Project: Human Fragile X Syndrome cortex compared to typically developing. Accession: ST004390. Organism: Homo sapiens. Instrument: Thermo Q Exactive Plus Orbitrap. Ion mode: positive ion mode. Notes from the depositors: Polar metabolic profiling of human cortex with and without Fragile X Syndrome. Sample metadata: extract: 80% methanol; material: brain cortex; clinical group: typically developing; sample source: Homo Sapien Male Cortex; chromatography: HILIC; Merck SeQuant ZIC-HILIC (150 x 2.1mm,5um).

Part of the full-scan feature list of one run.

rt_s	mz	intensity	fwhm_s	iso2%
340	88.076	2.7e6	24	-
340	104.053	1.9e6	7	-
340	184.060	1.0e6	19	10
340	118.092	1.0e6	16	-
342	118.082	1.3e6	13	-
342	537.168	1.2e6	20	5
342	84.045	1.0e6	6	-
343	133.032	8.8e6	9	-
343	138.043	1.8e6	20	-
343	120.091	7.8e5	13	-
345	137.046	1.2e8	13	-
345	269.088	1.1e7	23	1
345	559.150	6.6e6	26	-
345	139.123	2.0e6	9	-
345	184.064	1.8e6	17	6
346	235.165	1.4e6	16	-
346	185.111	6.8e5	7	-
347	150.058	3.2e7	10	1
349	118.086	2.0e8	23	-
349	133.032	1.4e7	6	-
349	119.090	1.1e7	17	-
349	248.149	1.9e6	26	-
349	560.154	1.6e6	24	-
349	84.045	9.6e5	13	-
350	307.044	4.6e6	34	8
350	247.092	2.6e6	29	-
350	292.073	8.7e5	34	-
350	102.055	8.5e5	11	-
350	137.041	8.4e5	14	-
350	575.124	7.5e5	26	-
352	150.058	3.5e7	7	5
352	104.053	4.5e6	13	5
352	139.123	1.8e6	9	-
352	175.071	1.7e6	20	-
352	135.028	6.9e5	19	-
355	291.070	8.1e6	34	-
355	134.035	7.1e5	19	-
356	473.178	9.5e5	16	-
356	146.060	9.3e5	20	-
358	188.071	1.7e7	20	1
